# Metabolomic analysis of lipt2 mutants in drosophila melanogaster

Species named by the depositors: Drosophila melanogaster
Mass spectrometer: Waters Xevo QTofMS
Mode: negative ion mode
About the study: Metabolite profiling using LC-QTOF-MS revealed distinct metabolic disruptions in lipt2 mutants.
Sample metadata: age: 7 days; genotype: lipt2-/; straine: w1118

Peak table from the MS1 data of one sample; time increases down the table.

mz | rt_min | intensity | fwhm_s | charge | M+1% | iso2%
385.170 | 14.86 | 8.3e0 | 4 | - | - | -
518.128 | 14.86 | 7.2e0 | 6 | - | - | -
257.200 | 14.87 | 1.8e1 | 6 | - | - | -
267.193 | 14.87 | 1.1e1 | 6 | - | - | -
181.075 | 14.89 | 2.5e1 | 10 | - | - | -
91.000 | 14.89 | 9.3e0 | 6 | - | - | -
183.139 | 14.90 | 8.1e0 | 5 | - | - | -
137.036 | 14.92 | 1.6e1 | 8 | - | - | -
141.087 | 14.92 | 1.6e1 | 7 | - | - | -
182.986 | 14.93 | 2.2e1 | 3 | - | - | -
155.869 | 14.93 | 1.0e1 | 10 | - | - | -
197.811 | 14.93 | 1.0e1 | 6 | - | - | -
119.037 | 14.94 | 2.1e1 | 15 | - | - | -
115.002 | 14.94 | 8.8e0 | 7 | - | - | -
105.021 | 14.94 | 7.1e0 | 12 | - | - | -
328.221 | 14.96 | 2.7e1 | 4 | - | - | -
74.940 | 14.96 | 1.5e1 | 19 | - | - | -
231.866 | 14.97 | 7.1e0 | 6 | - | - | -
243.197 | 14.98 | 2.2e1 | 6 | - | - | -
132.902 | 14.98 | 1.4e1 | 13 | - | - | -
253.209 | 14.98 | 1.4e1 | 6 | - | - | -
182.989 | 14.99 | 2.8e1 | 8 | - | - | -
137.894 | 14.99 | 1.7e1 | 8 | - | - | -
321.215 | 14.99 | 1.2e1 | 2 | - | - | -
161.912 | 14.99 | 1.0e1 | 9 | - | - | -
308.233 | 14.99 | 9.7e0 | 5 | - | - | -
91.007 | 15.00 | 1.3e1 | 11 | - | - | -
263.168 | 15.00 | 9.3e0 | 3 | - | - | -
742.534 | 15.01 | 2.3e1 | 6 | - | - | -
505.364 | 15.01 | 1.4e1 | 5 | - | - | -
736.490 | 15.01 | 9.1e0 | 10 | - | - | -
132.868 | 15.01 | 8.7e0 | 10 | - | - | -
143.107 | 15.01 | 7.1e0 | 6 | - | - | -
657.490 | 15.03 | 1.1e1 | 6 | - | - | -
87.007 | 15.03 | 7.4e0 | 6 | - | - | -
776.541 | 15.04 | 1.2e1 | 7 | - | - | -
119.032 | 15.05 | 1.8e1 | 7 | - | - | -
427.313 | 15.05 | 1.7e1 | 6 | - | - | -
481.330 | 15.06 | 2.5e1 | 5 | - | - | -
687.477 | 15.07 | 2.8e1 | 4 | - | - | -
333.222 | 15.07 | 2.5e1 | 6 | - | - | -
765.504 | 15.07 | 1.2e1 | 6 | - | - | -
105.023 | 15.07 | 6.1e0 | 12 | - | - | -
319.230 | 15.08 | 2.7e1 | 4 | 1 | 32 | -
87.045 | 15.10 | 7.2e0 | 8 | - | - | -
153.867 | 15.11 | 2.2e1 | 11 | - | - | -
298.244 | 15.11 | 1.4e1 | 6 | - | - | -
776.527 | 15.11 | 1.3e1 | 6 | - | - | -
218.055 | 15.11 | 8.1e0 | 12 | - | - | -
92.930 | 15.11 | 6.1e0 | 9 | - | - | -
197.004 | 15.12 | 1.3e1 | 12 | - | - | -
544.424 | 15.13 | 1.7e1 | 4 | - | - | -
519.373 | 15.13 | 1.3e1 | 4 | - | - | -
892.565 | 15.13 | 1.2e1 | 6 | - | - | -
775.540 | 15.14 | 2.9e1 | 9 | - | - | -
489.277 | 15.14 | 1.0e1 | 5 | - | - | -
218.055 | 15.14 | 8.1e0 | 12 | - | - | -
439.272 | 15.17 | 7.0e0 | 6 | - | - | -
387.271 | 15.18 | 2.2e1 | 6 | - | - | -
187.100 | 15.21 | 1.2e1 | 4 | - | - | -
231.875 | 15.22 | 2.2e1 | 6 | - | - | -
201.857 | 15.22 | 2.1e1 | 6 | - | - | -
119.035 | 15.22 | 2.1e1 | 9 | - | - | -
995.599 | 15.22 | 1.1e1 | 4 | - | - | -
293.184 | 15.22 | 1.1e1 | 6 | - | - | -
182.986 | 15.24 | 1.3e1 | 17 | - | - | -
138.892 | 15.24 | 1.3e1 | 16 | - | - | -
198.861 | 15.24 | 1.0e1 | 6 | - | - | -
291.191 | 15.25 | 2.7e1 | 4 | - | - | -
202.096 | 15.25 | 2.6e1 | 6 | - | - | -
267.013 | 15.25 | 4.7e0 | 6 | - | - | -
153.868 | 15.26 | 2.6e1 | 6 | - | - | -
137.891 | 15.26 | 2.2e1 | 6 | - | - | -
339.204 | 15.26 | 1.9e1 | 8 | - | - | -
745.436 | 15.26 | 1.6e1 | 14 | - | - | -
133.012 | 15.26 | 1.5e1 | 5 | - | - | -
850.503 | 15.26 | 1.0e1 | 7 | - | - | -
540.326 | 15.27 | 2.7e1 | 5 | - | - | -
154.869 | 15.27 | 1.7e1 | 8 | - | - | -
116.928 | 15.27 | 1.4e1 | 6 | - | - | -
631.353 | 15.27 | 1.3e1 | 8 | - | - | -
152.877 | 15.27 | 1.1e1 | 5 | - | - | -
119.033 | 15.28 | 1.6e1 | 5 | - | - | -
755.552 | 15.29 | 2.5e1 | 6 | - | - | -
115.002 | 15.29 | 1.5e1 | 6 | - | - | -
112.043 | 15.29 | 9.1e0 | 6 | - | - | -
155.865 | 15.31 | 2.1e1 | 10 | - | - | -
115.919 | 15.31 | 1.5e1 | 13 | - | - | -
564.342 | 15.31 | 1.4e1 | 3 | - | - | -
218.054 | 15.31 | 1.3e1 | 9 | - | - | -
742.532 | 15.31 | 1.2e1 | 8 | - | - | -
679.385 | 15.31 | 1.0e1 | 6 | - | - | -
234.004 | 15.31 | 1.0e1 | 11 | - | - | -
799.594 | 15.31 | 1.0e1 | 6 | - | - | -
754.545 | 15.32 | 2.4e1 | 5 | - | - | -
283.022 | 15.32 | 1.7e1 | 4 | - | - | -
382.259 | 15.32 | 1.2e1 | 5 | - | - | -
482.335 | 15.33 | 1.3e1 | 9 | - | - | -
597.425 | 15.33 | 8.9e0 | 6 | - | - | -
580.369 | 15.34 | 2.9e1 | 7 | - | - | -
127.007 | 15.34 | 1.7e1 | 5 | - | - | -
156.865 | 15.34 | 6.1e0 | 6 | - | - | -
891.561 | 15.35 | 2.1e1 | 13 | 1 | 61 | -
505.370 | 15.35 | 8.9e0 | 6 | - | - | -
393.287 | 15.36 | 1.7e1 | 9 | - | - | -
112.037 | 15.36 | 1.1e1 | 4 | - | - | -
775.527 | 15.36 | 8.8e0 | 4 | - | - | -
865.458 | 15.36 | 8.6e0 | 8 | - | - | -
787.471 | 15.38 | 1.1e1 | 10 | - | - | -
132.896 | 15.39 | 2.8e1 | 7 | - | - | -
277.214 | 15.39 | 1.4e1 | 5 | - | - | -
600.511 | 15.39 | 1.4e1 | 5 | - | - | -
747.429 | 15.39 | 1.3e1 | 11 | - | - | -
702.588 | 15.39 | 1.1e1 | 6 | - | - | -
116.929 | 15.39 | 1.1e1 | 10 | - | - | -
61.991 | 15.39 | 1.0e1 | 17 | - | - | -
87.011 | 15.39 | 9.1e0 | 17 | - | - | -
870.633 | 15.39 | 7.9e0 | 6 | - | - | -
202.097 | 15.40 | 2.9e1 | 7 | - | - | -
790.505 | 15.41 | 2.3e1 | 8 | - | - | -
867.636 | 15.41 | 1.8e1 | 17 | - | - | -
701.493 | 15.41 | 1.2e1 | 6 | - | - | -
161.911 | 15.43 | 2.4e1 | 18 | - | - | -
201.859 | 15.43 | 2.3e1 | 17 | - | - | -
801.541 | 15.43 | 1.6e1 | 8 | - | - | -
152.873 | 15.43 | 1.4e1 | 10 | - | - | -
112.042 | 15.43 | 8.1e0 | 14 | - | - | -
746.423 | 15.43 | 8.0e0 | 4 | - | - | -
619.450 | 15.43 | 7.1e0 | 6 | - | - | -
197.813 | 15.43 | 6.1e0 | 7 | - | - | -
141.020 | 15.45 | 2.0e1 | 8 | - | - | -
231.876 | 15.45 | 1.8e1 | 6 | - | - | -
947.607 | 15.45 | 9.1e0 | 6 | - | - | -
436.288 | 15.45 | 8.3e0 | 6 | - | - | -
659.497 | 15.46 | 2.7e1 | 6 | - | - | -
198.864 | 15.46 | 1.1e1 | 7 | - | - | -
119.036 | 15.47 | 1.6e1 | 10 | - | - | -
433.322 | 15.47 | 9.3e0 | 7 | - | - | -
429.323 | 15.48 | 2.8e1 | 6 | - | - | -
379.284 | 15.48 | 1.1e1 | 5 | - | - | -
61.986 | 15.50 | 5.7e0 | 7 | - | - | -
96.968 | 15.50 | 5.1e0 | 8 | - | - | -
201.853 | 15.53 | 2.6e1 | 6 | - | - | -
199.169 | 15.53 | 1.7e1 | 5 | - | - | -
92.931 | 15.53 | 1.1e1 | 13 | - | - | -
116.925 | 15.53 | 1.1e1 | 6 | - | - | -
605.461 | 15.53 | 1.0e1 | 8 | - | - | -
381.370 | 15.53 | 7.1e0 | 6 | - | - | -
141.016 | 15.54 | 1.9e1 | 9 | - | - | -
232.863 | 15.54 | 9.6e0 | 7 | - | - | -
157.864 | 15.54 | 6.0e0 | 8 | - | - | -
739.512 | 15.55 | 2.8e1 | 9 | - | - | -
296.075 | 15.55 | 7.8e0 | 7 | - | - | -
74.941 | 15.57 | 1.3e1 | 29 | - | - | -
798.612 | 15.57 | 1.2e1 | 6 | - | - | -
379.274 | 15.57 | 1.1e1 | 7 | - | - | -
202.859 | 15.57 | 1.0e1 | 6 | - | - | -
780.457 | 15.57 | 9.3e0 | 3 | - | - | -
219.045 | 15.59 | 2.2e1 | 6 | - | - | -
231.870 | 15.59 | 2.1e1 | 6 | - | - | -
673.393 | 15.59 | 1.6e1 | 8 | - | - | -
559.299 | 15.59 | 1.4e1 | 11 | - | - | -
685.491 | 15.59 | 1.4e1 | 4 | - | - | -
817.533 | 15.59 | 1.2e1 | 12 | - | - | -
925.425 | 15.59 | 7.0e0 | 7 | - | - | -
826.568 | 15.60 | 2.9e1 | 9 | - | - | -
307.232 | 15.60 | 2.8e1 | 8 | - | - | -
155.867 | 15.60 | 2.7e1 | 11 | - | - | -
351.249 | 15.60 | 2.4e1 | 7 | - | - | -
341.224 | 15.60 | 1.9e1 | 6 | - | - | -
119.037 | 15.60 | 1.7e1 | 6 | - | - | -
197.004 | 15.60 | 9.8e0 | 4 | - | - | -
132.902 | 15.61 | 3.0e1 | 6 | - | - | -
199.173 | 15.61 | 2.3e1 | 8 | - | - | -
495.300 | 15.61 | 1.8e1 | 4 | - | - | -
754.546 | 15.61 | 1.7e1 | 6 | - | - | -
629.549 | 15.61 | 1.6e1 | 5 | - | - | -
402.166 | 15.61 | 1.2e1 | 6 | - | - | -
570.459 | 15.61 | 7.1e0 | 8 | - | - | -
94.929 | 15.61 | 6.1e0 | 8 | - | - | -
156.867 | 15.61 | 5.1e0 | 9 | - | - | -
351.256 | 15.62 | 2.6e1 | 6 | - | - | -
816.534 | 15.62 | 2.0e1 | 9 | - | - | -
746.452 | 15.62 | 1.3e1 | 8 | - | - | -
115.922 | 15.62 | 9.1e0 | 7 | - | - | -
368.249 | 15.63 | 2.4e1 | 13 | - | - | -
128.037 | 15.63 | 1.4e1 | 6 | - | - | -
233.999 | 15.63 | 1.0e1 | 6 | - | - | -
841.562 | 15.63 | 8.8e0 | 5 | - | - | -
83.026 | 15.63 | 7.1e0 | 8 | - | - | -
212.982 | 15.63 | 6.1e0 | 7 | - | - | -
310.283 | 15.64 | 2.2e1 | 6 | - | - | -
392.282 | 15.64 | 1.9e1 | 7 | - | - | -
269.246 | 15.64 | 1.4e1 | 4 | - | - | -
311.294 | 15.64 | 1.2e1 | 5 | - | - | -
868.637 | 15.66 | 1.0e1 | 13 | - | - | -
102.939 | 15.67 | 2.0e1 | 8 | - | - | -
827.562 | 15.67 | 1.7e1 | 11 | - | - | -
747.439 | 15.67 | 1.6e1 | 7 | - | - | -
119.032 | 15.67 | 1.6e1 | 11 | - | - | -
90.028 | 15.67 | 8.6e0 | 18 | - | - | -
891.562 | 15.68 | 2.1e1 | 12 | - | - | -
399.953 | 15.68 | 1.3e1 | 4 | - | - | -
227.201 | 15.68 | 1.1e1 | 4 | - | - | -
849.513 | 15.68 | 1.1e1 | 8 | - | - | -
145.060 | 15.68 | 5.1e0 | 4 | - | - | -
796.584 | 15.69 | 2.2e1 | 12 | - | - | -
989.666 | 15.69 | 5.1e0 | 6 | - | - | -
71.013 | 15.69 | 5.1e0 | 10 | - | - | -
161.916 | 15.70 | 2.2e1 | 9 | - | - | -
61.991 | 15.70 | 9.8e0 | 8 | - | - | -
406.303 | 15.71 | 1.0e1 | 7 | - | - | -
405.305 | 15.73 | 2.0e1 | 5 | - | - | -
491.363 | 15.73 | 1.2e1 | 15 | - | - | -
199.166 | 15.74 | 1.9e1 | 8 | - | - | -
101.026 | 15.74 | 9.1e0 | 5 | - | - | -
787.465 | 15.74 | 9.0e0 | 7 | - | - | -
297.279 | 15.75 | 2.9e1 | 6 | - | - | -
219.048 | 15.75 | 1.3e1 | 5 | - | - | -
128.038 | 15.75 | 9.3e0 | 8 | - | - | -
505.356 | 15.75 | 8.1e0 | 8 | - | - | -
909.694 | 15.75 | 8.1e0 | 5 | - | - | -
105.017 | 15.75 | 7.1e0 | 5 | - | - | -
201.859 | 15.76 | 2.6e1 | 9 | - | - | -
891.574 | 15.76 | 2.3e1 | 9 | 1 | 60 | -
102.933 | 15.76 | 1.9e1 | 7 | - | - | -
202.094 | 15.76 | 1.6e1 | 4 | - | - | -
495.300 | 15.77 | 1.6e1 | 6 | - | - | -
491.355 | 15.78 | 1.5e1 | 6 | - | - | -
805.631 | 15.78 | 1.4e1 | 6 | - | - | -
869.649 | 15.78 | 6.1e0 | 5 | - | - | -
798.614 | 15.80 | 9.6e0 | 3 | - | - | -
199.172 | 15.81 | 2.2e1 | 8 | - | - | -
91.000 | 15.81 | 1.6e1 | 7 | - | - | -
964.627 | 15.81 | 8.1e0 | 6 | - | - | -
747.450 | 15.81 | 7.8e0 | 5 | - | - | -
231.865 | 15.82 | 2.0e1 | 4 | - | - | -
766.530 | 15.82 | 1.5e1 | 7 | - | - | -
119.038 | 15.82 | 1.4e1 | 6 | - | - | -
559.304 | 15.82 | 1.1e1 | 6 | - | - | -
112.035 | 15.82 | 8.1e0 | 8 | - | - | -
121.028 | 15.82 | 6.1e0 | 5 | - | - | -
925.440 | 15.82 | 5.1e0 | 6 | - | - | -
97.965 | 15.82 | 4.1e0 | 6 | - | - | -
330.270 | 15.82 | 3.0e0 | 6 | - | - | -
790.546 | 15.83 | 2.4e1 | 4 | - | - | -
105.021 | 15.83 | 1.0e1 | 10 | - | - | -
115.005 | 15.83 | 9.5e0 | 6 | - | - | -
269.248 | 15.83 | 5.1e0 | 4 | - | - | -
253.215 | 15.84 | 1.9e1 | 8 | - | - | -
766.521 | 15.84 | 1.7e1 | 9 | - | - | -
754.542 | 15.84 | 1.3e1 | 5 | - | - | -
307.228 | 15.85 | 2.9e1 | 11 | - | - | -
228.878 | 15.85 | 1.1e1 | 6 | - | - | -
137.033 | 15.85 | 1.1e1 | 6 | - | - | -
181.069 | 15.87 | 2.0e1 | 8 | - | - | -
202.860 | 15.87 | 1.2e1 | 5 | - | - | -
783.488 | 15.88 | 2.1e1 | 3 | - | - | -
202.095 | 15.88 | 1.7e1 | 4 | - | - | -
145.054 | 15.88 | 6.8e0 | 13 | - | - | -
346.290 | 15.88 | 5.7e0 | 8 | - | - | -
177.090 | 15.88 | 4.7e0 | 9 | - | - | -
98.940 | 15.89 | 2.7e1 | 38 | - | - | -
137.892 | 15.89 | 1.5e1 | 6 | - | - | -
99.927 | 15.89 | 3.8e0 | 5 | - | - | -
402.946 | 15.89 | 3.0e0 | 4 | - | - | -
805.629 | 15.91 | 1.3e1 | 7 | - | - | -
382.258 | 15.91 | 7.1e0 | 5 | - | - | -
405.304 | 15.92 | 2.9e1 | 8 | - | - | -
381.259 | 15.92 | 2.6e1 | 6 | - | - | -
74.942 | 15.92 | 9.1e0 | 19 | - | - | -
171.099 | 15.92 | 7.1e0 | 7 | - | - | -
96.970 | 15.92 | 4.1e0 | 10 | - | - | -
253.219 | 15.95 | 1.9e1 | 8 | - | - | -
202.094 | 15.95 | 1.6e1 | 9 | - | - | -
798.593 | 15.95 | 9.1e0 | 4 | - | - | -
869.656 | 15.96 | 6.3e0 | 6 | - | - | -
891.559 | 15.97 | 2.2e1 | 6 | - | - | -
201.857 | 15.97 | 2.1e1 | 7 | - | - | -
232.867 | 15.97 | 1.2e1 | 12 | - | - | -
157.864 | 15.97 | 4.1e0 | 13 | - | - | -
132.944 | 15.98 | 2.7e1 | 34 | - | - | -
90.026 | 15.98 | 1.4e1 | 8 | - | - | -
867.648 | 15.98 | 1.1e1 | 6 | - | - | -
87.010 | 15.98 | 7.1e0 | 10 | - | - | -
128.035 | 15.99 | 1.1e1 | 6 | - | - | -
772.449 | 15.99 | 8.7e0 | 9 | - | - | -
841.384 | 15.99 | 6.1e0 | 7 | - | - | -
737.538 | 15.99 | 4.4e0 | 6 | - | - | -
411.378 | 16.01 | 1.0e1 | 3 | - | - | -
674.404 | 16.01 | 5.1e0 | 8 | - | - | -
116.927 | 16.02 | 9.1e0 | 17 | - | - | -
161.911 | 16.03 | 1.9e1 | 19 | - | - | -
202.100 | 16.03 | 1.2e1 | 6 | - | - | -
987.649 | 16.03 | 7.3e0 | 9 | - | - | -
152.871 | 16.03 | 7.1e0 | 8 | - | - | -
135.898 | 16.04 | 2.6e1 | 6 | - | - | -
87.008 | 16.05 | 1.0e1 | 15 | - | - | -
945.625 | 16.05 | 8.6e0 | 6 | - | - | -
102.935 | 16.06 | 1.9e1 | 7 | - | - | -
199.171 | 16.06 | 1.8e1 | 8 | - | - | -
155.863 | 16.06 | 1.3e1 | 4 | - | - | -
792.532 | 16.08 | 2.0e1 | 10 | - | - | -
753.537 | 16.08 | 1.7e1 | 6 | - | - | -
91.007 | 16.08 | 1.7e1 | 13 | - | - | -
220.086 | 16.08 | 9.0e0 | 4 | - | - | -
94.929 | 16.08 | 5.2e0 | 6 | - | - | -
99.927 | 16.08 | 4.1e0 | 8 | - | - | -
797.600 | 16.09 | 2.5e1 | 5 | - | - | -
202.091 | 16.09 | 1.7e1 | 8 | - | - | -
557.442 | 16.10 | 1.8e1 | 7 | - | - | -
219.044 | 16.10 | 1.7e1 | 6 | - | - | -
119.033 | 16.10 | 1.6e1 | 15 | - | - | -
755.545 | 16.11 | 1.6e1 | 8 | - | - | -
171.103 | 16.11 | 6.0e0 | 6 | - | - | -
329.273 | 16.12 | 7.1e0 | 3 | - | - | -
926.412 | 16.12 | 3.9e0 | 5 | - | - | -
115.920 | 16.13 | 8.1e0 | 6 | - | - | -
892.561 | 16.15 | 2.0e1 | 14 | - | - | -
891.572 | 16.15 | 2.0e1 | 8 | - | - | -
182.987 | 16.15 | 8.1e0 | 4 | - | - | -
296.069 | 16.15 | 8.1e0 | 10 | - | - | -
798.583 | 16.16 | 1.6e1 | 11 | - | - | -
571.451 | 16.16 | 1.5e1 | 2 | - | - | -
90.032 | 16.16 | 9.6e0 | 8 | - | - | -
281.244 | 16.17 | 2.7e1 | 8 | - | - | -
660.427 | 16.17 | 1.0e1 | 7 | - | - | -
164.021 | 16.17 | 8.1e0 | 9 | - | - | -
166.922 | 16.17 | 5.4e0 | 11 | - | - | -
91.004 | 16.18 | 2.0e1 | 23 | - | - | -
817.568 | 16.18 | 9.6e0 | 8 | - | - | -
307.226 | 16.19 | 2.4e1 | 12 | - | - | -
391.292 | 16.19 | 1.0e1 | 10 | - | - | -
909.682 | 16.19 | 9.1e0 | 6 | - | - | -
115.077 | 16.19 | 3.3e0 | 7 | - | - | -
199.171 | 16.20 | 2.0e1 | 6 | - | - | -
155.870 | 16.20 | 1.4e1 | 7 | - | - | -
481.328 | 16.20 | 1.0e1 | 5 | - | - | -
753.551 | 16.22 | 2.4e1 | 29 | 1 | 37 | -
605.437 | 16.22 | 1.3e1 | 5 | - | - | -
115.003 | 16.22 | 9.1e0 | 12 | - | - | -
182.994 | 16.22 | 9.1e0 | 4 | - | - | -
132.867 | 16.23 | 2.2e1 | 4 | - | - | -
92.929 | 16.23 | 1.3e1 | 5 | - | - | -
219.050 | 16.23 | 1.0e1 | 6 | - | - | -
482.336 | 16.23 | 7.1e0 | 5 | - | - | -
105.022 | 16.24 | 7.3e0 | 6 | - | - | -
94.926 | 16.24 | 7.1e0 | 13 | - | - | -
72.947 | 16.25 | 2.5e1 | 15 | - | - | -
202.092 | 16.25 | 1.3e1 | 6 | - | - | -
74.942 | 16.25 | 7.1e0 | 8 | - | - | -
104.036 | 16.25 | 5.1e0 | 9 | - | - | -
799.613 | 16.25 | 4.3e0 | 7 | - | - | -
137.036 | 16.26 | 1.4e1 | 12 | - | - | -
459.322 | 16.27 | 2.8e1 | 4 | - | - | -
818.556 | 16.27 | 1.4e1 | 3 | - | - | -
112.044 | 16.27 | 7.1e0 | 6 | - | - | -
83.025 | 16.29 | 6.1e0 | 7 | - | - | -
356.990 | 16.29 | 5.1e0 | 6 | - | - | -
828.562 | 16.30 | 2.8e1 | 6 | - | - | -
829.578 | 16.30 | 2.0e1 | 6 | - | - | -
849.514 | 16.30 | 1.4e1 | 11 | - | - | -
232.874 | 16.30 | 8.1e0 | 7 | - | - | -
99.923 | 16.30 | 4.1e0 | 6 | - | - | -
105.018 | 16.31 | 9.5e0 | 10 | - | - | -
133.014 | 16.31 | 9.2e0 | 13 | - | - | -
868.650 | 16.31 | 8.7e0 | 7 | - | - | -
776.547 | 16.31 | 5.1e0 | 8 | - | - | -
101.064 | 16.31 | 5.1e0 | 5 | - | - | -
945.598 | 16.32 | 1.0e1 | 6 | - | - | -
141.017 | 16.33 | 2.9e1 | 24 | - | - | -
308.228 | 16.33 | 7.1e0 | 8 | - | - | -
161.915 | 16.34 | 2.2e1 | 10 | - | - | -
828.579 | 16.36 | 2.4e1 | 12 | - | - | -
231.871 | 16.36 | 1.9e1 | 4 | - | - | -
253.213 | 16.36 | 1.7e1 | 5 | - | - | -
365.349 | 16.36 | 1.2e1 | 6 | - | - | -
797.588 | 16.37 | 2.9e1 | 6 | - | - | -
481.329 | 16.37 | 1.4e1 | 8 | - | - | -
867.633 | 16.37 | 1.4e1 | 4 | - | - | -
740.517 | 16.37 | 1.2e1 | 8 | - | - | -
910.667 | 16.37 | 1.0e1 | 10 | - | - | -
277.220 | 16.37 | 9.1e0 | 10 | - | - | -
673.375 | 16.37 | 7.4e0 | 6 | - | - | -
948.625 | 16.37 | 6.0e0 | 6 | - | - | -
143.032 | 16.37 | 5.1e0 | 4 | - | - | -
307.225 | 16.38 | 2.9e1 | 12 | - | - | -
591.275 | 16.38 | 2.4e1 | 4 | - | - | -
597.472 | 16.38 | 1.9e1 | 5 | - | - | -
153.871 | 16.38 | 1.1e1 | 4 | - | - | -
741.538 | 16.38 | 9.1e0 | 5 | - | - | -
483.334 | 16.38 | 7.1e0 | 8 | - | - | -
87.012 | 16.39 | 7.1e0 | 6 | - | - | -
495.302 | 16.40 | 2.5e1 | 12 | - | - | -
256.236 | 16.41 | 2.0e1 | 16 | - | - | -
161.910 | 16.41 | 2.0e1 | 18 | - | - | -
227.204 | 16.41 | 1.1e1 | 9 | - | - | -
745.447 | 16.41 | 1.1e1 | 10 | - | - | -
497.302 | 16.41 | 1.0e1 | 6 | - | - | -
282.255 | 16.41 | 9.1e0 | 6 | - | - | -
